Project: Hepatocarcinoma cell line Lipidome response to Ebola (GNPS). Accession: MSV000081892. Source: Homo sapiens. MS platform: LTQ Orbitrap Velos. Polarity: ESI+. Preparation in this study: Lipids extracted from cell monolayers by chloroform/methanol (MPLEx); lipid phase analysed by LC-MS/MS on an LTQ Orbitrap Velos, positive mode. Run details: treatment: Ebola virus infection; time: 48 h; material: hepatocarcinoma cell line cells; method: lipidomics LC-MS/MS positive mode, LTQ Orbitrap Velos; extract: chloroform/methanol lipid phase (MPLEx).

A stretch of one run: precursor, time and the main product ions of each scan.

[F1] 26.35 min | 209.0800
m/z,rel. int.
191.0533,87
167.0362,50
149.0338,100

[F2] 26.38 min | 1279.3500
m/z,rel. int.
1262.1952,33
1261.1963,29
506.2305,23
505.1144,45
504.0786,46
503.1438,51
432.1780,26
431.1688,44
430.0862,69
429.0536,73
416.1157,13
358.0577,13
357.0206,56
356.0593,61
355.0610,100
343.0990,15
342.0723,15
341.1269,44
324.9598,17
283.1232,20
282.0937,24
281.0315,49

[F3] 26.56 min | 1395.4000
m/z,rel. int.
1389.2792,30
1377.2052,100
1353.3726,34
1351.3761,18
1343.5425,18
1335.7714,76
1332.6190,18
1255.1052,16
1221.6107,15
1217.6666,37
1207.5132,15
1164.0165,32
1155.2769,14
1053.0927,14
1019.5416,14
969.0394,20
935.7837,14
875.9618,15
856.0702,29
825.6512,19
812.7622,15
548.5646,16

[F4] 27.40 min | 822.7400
m/z,rel. int.
805.8260,14
579.5859,7
578.5870,4
577.5584,14
576.5532,10
551.5370,100
550.5693,88
549.5629,47
548.5644,21
547.5324,6
525.5148,13
524.5678,13
523.5021,16
522.4825,11
521.6409,4

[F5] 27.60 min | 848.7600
m/z,rel. int.
831.8987,77
813.8557,20
603.6354,19
579.6400,100
578.6475,90
577.6466,99
576.6129,21
575.6029,75
574.6872,31
573.5813,8
563.5760,20
561.6093,8
553.6494,33
552.6178,35
551.5897,75
550.5880,62
549.5920,98
548.5875,18
547.5699,13
525.5709,61
524.5640,71
523.5743,28

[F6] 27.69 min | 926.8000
m/z,rel. int.
909.9441,100
908.9664,63
891.9372,8
890.9954,5
655.6899,7
654.6895,11
653.6724,9
652.6631,8
629.6391,8
628.6798,11
627.6506,20
626.6402,23
625.5620,9
605.6353,22
604.6401,37
603.6338,36
602.6462,34
601.6857,14
577.6183,10
576.6238,17
575.6281,7
550.6193,8

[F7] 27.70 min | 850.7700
m/z,rel. int.
833.8816,31
832.8455,15
605.6465,15
604.6283,17
603.6693,5
579.5905,38
578.6218,48
577.6368,59
576.6423,53
575.6210,18
551.5662,63
550.6306,100
549.7025,42

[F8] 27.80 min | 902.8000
m/z,rel. int.
885.8681,69
884.8776,56
867.8853,9
866.8555,7
631.6272,9
630.6482,16
629.6762,6
605.5714,29
604.5826,57
603.5842,73
602.6145,100
601.6508,40
577.5527,7
576.5753,16
575.5665,8

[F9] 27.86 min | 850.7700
m/z,rel. int.
833.9191,26
605.6213,6
604.6443,6
579.6309,100
578.6441,90
577.6414,86
576.6709,52
575.6377,16
553.6086,20
552.6177,24
551.6254,62
550.6432,62
549.6224,21
548.5900,4
524.5817,3

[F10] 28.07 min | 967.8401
m/z,rel. int.
950.9793,63
949.9467,100
933.0025,6
931.9105,7
907.9211,4
669.8206,5
668.8715,8
667.7361,14
666.7250,6
645.7246,6
644.6487,8
643.7947,15
642.7211,20
641.6536,10
631.7513,11
630.7659,12
629.6208,7
620.6868,5
619.6434,16
618.6888,17
617.6997,14
616.6464,8

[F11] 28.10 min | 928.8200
m/z,rel. int.
911.9738,100
910.9769,72
893.9472,10
892.9804,6
657.7209,5
656.6910,8
655.6889,11
654.6791,14
630.6588,6
629.7233,23
628.6705,30
627.7361,14
606.7623,6
605.6684,51
604.6656,85
603.6835,36
579.6420,11
578.6404,20
577.6110,12
576.6295,5
551.5679,5
550.5905,5

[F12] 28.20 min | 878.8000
m/z,rel. int.
861.8301,22
860.8466,11
607.5744,3
606.5615,5
605.5621,35
604.5917,44
603.6144,15
579.5040,64
578.5806,100
577.6373,39
576.7408,6

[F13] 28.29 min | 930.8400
m/z,rel. int.
913.9481,86
912.9342,55
895.9286,11
894.9069,6
659.7241,5
658.6810,7
657.6688,5
656.6840,4
633.6572,8
632.6661,14
631.6325,67
630.6443,100
629.6664,35
605.6088,31
604.6152,57
603.6270,27
602.6335,13
601.6082,6
577.6088,4
576.6657,5

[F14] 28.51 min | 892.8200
m/z,rel. int.
875.8631,44
874.8987,11
621.5757,7
620.7169,8
619.5856,40
618.6133,34
617.5650,9
607.5936,16
606.5708,17
605.5945,41
604.5970,31
603.5520,10
593.5827,99
592.5845,100
591.5983,49
590.5551,13
579.5575,34
578.5544,42
577.5589,16
567.5558,4
565.5658,5
564.5677,6

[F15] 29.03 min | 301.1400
m/z,rel. int.
284.2837,10
283.2467,100
273.0850,15
265.1349,22
260.1879,13
259.2710,34
255.1704,42
245.0060,14
241.1009,42
240.0486,49
229.2291,14
220.2668,14
213.2440,20
211.2085,15
188.8006,24
185.1908,10
175.0006,16
171.0717,21
169.1650,10
145.1280,10
137.9064,11
133.0005,18

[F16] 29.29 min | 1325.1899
m/z,rel. int.
1325.1735,100
1315.9152,5
1313.2638,5
1308.3784,12
1307.2883,19
1295.3203,10
1284.7217,6
1281.2415,7
1278.2223,10
1270.2334,5
1269.3619,4
1266.8247,12
1265.5992,7
1264.7310,13
1239.8380,6
1097.2332,4
1031.0475,4
991.0913,25
989.9185,5
783.4916,5
673.6320,7
652.5202,4

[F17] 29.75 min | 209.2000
m/z,rel. int.
191.0275,97
167.0434,51
149.0267,100

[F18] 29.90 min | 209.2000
m/z,rel. int.
191.0833,95
190.1974,4
167.0384,49
149.0354,100
139.1143,3

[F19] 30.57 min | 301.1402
m/z,rel. int.
301.1383,100
283.9225,2
283.1603,16
264.2374,1
259.0817,2
255.1143,4
245.1486,3
241.2629,3
227.1085,2
219.0983,1
217.0541,2
213.2191,2
201.2409,2
195.0328,1
189.0854,7
175.1772,2
170.9928,3
165.1882,1
163.1991,2
134.0246,1
113.0541,1

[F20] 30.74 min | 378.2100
m/z,rel. int.
361.1885,48
360.2570,100
359.4044,13
343.3068,14
332.3821,7
321.1761,14
319.1837,18
318.0247,45
316.2829,7
315.2065,8
293.1638,13
290.2900,12
264.3099,10
261.9020,15
248.2174,14
159.1511,7
157.1967,13
155.1476,11
123.1654,8
115.1261,8
109.0271,7
97.1043,12

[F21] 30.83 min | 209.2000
m/z,rel. int.
191.0803,85
167.0704,46
149.0101,100

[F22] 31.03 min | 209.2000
m/z,rel. int.
191.0797,88
182.2266,9
166.9895,51
149.0012,100
139.1639,4

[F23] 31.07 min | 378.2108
m/z,rel. int.
361.1631,76
360.2795,100
359.3681,22
343.2896,22
334.2342,11
332.2547,10
320.1716,15
319.2263,22
318.2231,24
290.2202,14
289.2004,21
262.1346,13
248.1611,13
157.0598,11
142.1432,9
141.1131,16
123.1302,17
115.0595,18
113.1168,18
101.0835,10
99.0588,39
97.0682,18

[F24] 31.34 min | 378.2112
m/z,rel. int.
361.1800,55
360.2918,100
346.2308,8
343.2936,16
342.2386,16
336.3240,8
332.2131,11
320.1954,19
319.2431,19
318.2473,49
292.7061,16
290.1686,9
262.0626,11
260.7217,9
248.2501,15
157.1770,15
137.0777,10
123.1250,13
115.1537,22
113.0699,10
111.1389,21
99.1078,29

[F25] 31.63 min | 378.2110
m/z,rel. int.
360.2242,12
359.2535,12
319.1936,7
318.2005,9
298.0689,11
280.0571,100
279.0537,64
266.1909,6
262.0467,80
261.0431,45
253.0740,8
236.0676,37
235.0645,25
206.7927,6
191.2154,7
166.1683,6
123.0809,10
115.8814,6
111.1204,6

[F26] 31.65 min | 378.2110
m/z,rel. int.
361.1947,66
360.2598,100
359.3532,23
343.2609,21
342.2389,12
337.0908,9
332.2994,8
320.1616,7
319.1674,7
318.1345,32
311.1281,7
293.0349,15
290.2932,9
262.1185,12
248.1217,15
157.1151,19
141.0496,8
117.0771,7
115.1013,11
113.0968,14
109.1169,7
97.0653,18

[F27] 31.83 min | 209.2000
m/z,rel. int.
191.0872,82
168.0784,3
167.0120,51
149.0654,100

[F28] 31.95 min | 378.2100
m/z,rel. int.
361.2231,70
360.3338,100
350.3499,16
343.2380,17
342.2178,14
332.1101,11
322.2382,11
320.2202,22
319.2592,27
318.1693,40
317.2341,13
280.1303,18
261.0945,12
256.8020,11
248.1689,26
157.0448,13
141.1670,22
123.1005,30
115.1241,12
113.1547,21
99.1197,23
95.0940,14

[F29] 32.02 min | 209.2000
m/z,rel. int.
191.0302,90
182.1981,9
167.0368,52
149.0308,100
139.1492,3

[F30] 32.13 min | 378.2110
m/z,rel. int.
364.4282,7
360.2888,10
360.2179,8
322.0647,7
318.2049,7
298.0666,12
280.0572,100
279.0536,48
262.0470,63
261.0449,39
236.0680,27
235.0654,23
216.7502,7
209.0399,8
198.9839,6
181.0886,6
175.0347,6
146.9725,6
128.1008,7
97.0641,8
95.0848,8
